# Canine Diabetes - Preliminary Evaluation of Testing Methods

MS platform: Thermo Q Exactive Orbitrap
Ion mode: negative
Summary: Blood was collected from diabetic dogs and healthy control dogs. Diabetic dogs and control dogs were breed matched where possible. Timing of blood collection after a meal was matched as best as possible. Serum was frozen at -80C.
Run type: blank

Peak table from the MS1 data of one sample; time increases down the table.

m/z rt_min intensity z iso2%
117.019 3.50 3.3e4 - -
89.077 3.51 7.2e4 - -
118.992 3.51 2.5e4 - -
128.035 3.52 3.0e4 - -
240.911 3.53 9.3e4 - -
188.933 3.53 2.4e4 - -
88.899 3.53 1.4e5 - -
197.940 3.53 2.4e4 - -
111.020 3.55 2.8e4 - -
88.901 3.56 1.2e5 - -
89.077 3.56 1.1e5 - -
231.955 3.58 2.9e4 - -
86.007 3.59 2.4e4 - -
78.959 3.59 2.5e4 - -
195.811 3.60 2.5e4 - -
258.915 3.61 2.7e4 - -
255.822 3.61 3.6e4 - -
230.898 3.61 2.4e4 - -
90.980 3.61 2.4e4 - -
227.900 3.63 2.9e4 - -
88.901 3.63 1.2e5 - -
100.988 3.64 1.4e5 - -
244.928 3.64 3.2e4 - -
180.881 3.64 2.8e4 - -
146.010 3.64 3.1e4 - -
128.960 3.64 2.7e4 - -
266.945 3.64 2.6e4 - -
464.909 3.64 2.4e4 - -
118.992 3.65 2.3e4 - -
228.941 3.67 2.5e4 - -
204.957 3.67 2.3e4 - -
450.840 3.68 2.5e4 - -
149.009 3.70 2.4e4 - -
208.938 3.70 2.3e4 - -
196.941 3.72 2.6e4 - -
434.869 3.75 2.3e4 - -
170.921 3.75 2.3e4 - -
286.933 3.75 5.0e4 - -
233.906 3.75 2.4e4 - -
252.984 3.77 2.7e4 - -
308.915 3.78 3.5e4 - -
180.881 3.79 2.3e4 - -
100.988 3.79 1.6e5 - -
88.901 3.79 1.1e5 - -
150.983 3.80 2.8e4 - -
258.915 3.82 3.6e4 - -
244.929 3.82 2.9e4 - -
252.907 3.83 3.7e4 - -
118.992 3.83 2.9e4 - -
229.963 3.86 3.4e4 - -
260.897 3.87 3.0e4 - -
334.877 3.87 2.3e4 - -
88.901 3.90 9.6e4 - -
89.077 3.90 8.8e4 - -
440.885 3.90 2.8e4 - -
78.959 3.91 2.4e4 - -
226.928 3.92 3.2e4 - -
530.880 3.92 4.6e4 - -
112.004 3.94 2.9e4 - -
88.902 3.95 4.6e4 - -
114.990 3.95 2.6e4 - -
117.019 3.96 3.7e4 - -
136.910 3.98 2.9e4 - -
196.941 3.98 2.6e4 - -
88.899 3.99 1.4e5 - -
358.948 3.99 2.3e4 - -
270.917 3.99 2.5e4 - -
88.901 3.99 1.5e5 - -
89.077 3.99 1.2e5 - -
205.840 3.99 2.4e4 - -
197.808 4.00 2.7e4 - -
270.994 4.00 2.4e4 - -
298.871 4.01 2.4e4 - -
252.984 4.02 3.1e4 - -
88.901 4.04 8.1e4 - -
88.899 4.04 9.8e4 - -
231.955 4.05 2.8e4 - -
446.899 4.05 2.5e4 - -
92.928 4.05 2.4e4 - -
89.076 4.06 8.3e4 - -
102.020 4.07 2.7e4 - -
320.886 4.08 2.8e4 - -
100.988 4.09 1.4e5 - -
100.988 4.11 1.5e5 - -
313.946 4.14 2.9e4 1 -
128.960 4.14 2.8e4 - -
334.877 4.14 2.4e4 - -
120.002 4.16 3.3e4 - -
290.948 4.16 5.6e4 - -
88.899 4.17 1.1e5 - -
148.955 4.17 1.1e5 - -
257.819 4.18 3.5e4 - -
112.004 4.18 3.0e4 - -
118.992 4.18 2.8e4 - -
89.075 4.18 1.6e5 - -
88.901 4.19 9.6e4 - -
180.881 4.20 2.5e4 - -
188.933 4.20 2.4e4 - -
92.007 4.21 1.6e5 - -
146.009 4.21 2.4e4 - -
150.983 4.22 2.8e4 - -
157.979 4.23 3.9e4 - -
92.007 4.24 1.6e5 - -
440.886 4.25 3.2e4 - -
242.906 4.25 2.7e4 - -
221.941 4.26 9.2e4 - -
263.939 4.26 4.3e4 - -
117.019 4.26 3.3e4 - -
244.928 4.26 2.8e4 - -
227.900 4.26 2.5e4 - -
170.921 4.28 2.3e4 - -
229.916 4.29 2.9e4 - -
114.990 4.29 2.7e4 - -
90.980 4.30 2.5e4 - -
142.975 4.30 2.5e4 - -
88.901 4.30 1.3e5 - -
255.822 4.30 3.1e4 - -
99.020 4.31 2.5e4 - -
310.932 4.32 4.0e4 - -
266.945 4.33 2.8e4 - -
446.900 4.34 2.5e4 - -
88.899 4.35 1.0e5 - -
231.955 4.36 2.8e4 - -
244.929 4.37 3.5e4 - -
88.901 4.37 6.9e4 - -
128.035 4.37 2.6e4 - -
118.992 4.38 2.4e4 - -
320.886 4.38 2.8e4 - -
238.914 4.39 2.3e4 - -
88.899 4.40 8.5e4 - -
89.075 4.40 1.3e5 - -
88.901 4.40 8.5e4 - -
92.007 4.41 1.4e5 - -
204.957 4.43 2.5e4 - -
116.949 4.43 2.5e4 - -
92.007 4.43 1.4e5 - -
88.899 4.48 1.2e5 - -
99.008 4.48 2.7e4 - -
146.009 4.48 2.6e4 - -
89.077 4.49 1.2e5 - -
88.901 4.49 1.1e5 - -
115.999 4.49 3.8e4 - -
89.077 4.50 8.6e4 - -
117.019 4.50 3.6e4 - -
178.958 4.51 9.9e4 - -
320.886 4.51 2.9e4 - -
270.994 4.52 2.4e4 - -
78.959 4.53 2.7e4 - -
118.992 4.53 2.5e4 - -
89.077 4.54 4.2e4 - -
310.918 4.54 2.6e4 - -
90.980 4.55 2.4e4 - -
320.886 4.55 2.4e4 - -
118.992 4.57 2.9e4 - -
127.999 4.57 2.3e4 - -
316.948 4.57 2.5e4 - -
257.819 4.58 2.9e4 - -
188.933 4.58 2.4e4 - -
310.917 4.59 3.1e4 - -
150.983 4.59 2.9e4 - -
99.008 4.59 2.5e4 - -
92.007 4.60 1.5e5 - -
419.906 4.62 2.3e4 - -
118.987 4.62 8.0e4 - -
196.921 4.63 1.1e5 - -
88.901 4.63 9.0e4 - -
352.931 4.64 5.2e4 - -
262.892 4.64 2.7e4 - -
90.980 4.64 2.5e4 - -
230.956 4.64 2.7e4 - -
350.892 4.64 2.5e4 - -
88.899 4.65 1.4e5 - -
89.076 4.65 1.3e5 - -
92.007 4.65 1.5e5 - -
238.892 4.67 3.1e4 - -
204.957 4.68 2.5e4 - -
226.928 4.68 3.0e4 - -
210.914 4.70 2.9e4 - -
231.932 4.70 3.7e4 - -
114.990 4.71 2.8e4 - -
89.075 4.73 1.1e5 - -
88.899 4.73 9.4e4 - -
197.808 4.73 3.2e4 - -
142.975 4.76 2.4e4 - -
94.980 4.76 2.8e4 - -
238.892 4.77 2.4e4 - -
117.018 4.77 3.4e4 - -
197.940 4.77 2.4e4 - -
90.980 4.77 2.6e4 - -
149.009 4.77 2.6e4 - -
118.992 4.79 2.9e4 - -
117.019 4.80 3.4e4 - -
131.999 4.80 2.3e4 - -
242.906 4.80 2.4e4 - -
180.881 4.81 2.7e4 - -
99.008 4.81 2.4e4 - -
252.907 4.82 3.1e4 - -
89.075 4.82 1.2e5 - -
88.901 4.83 8.8e4 - -
219.949 4.84 3.3e4 - -
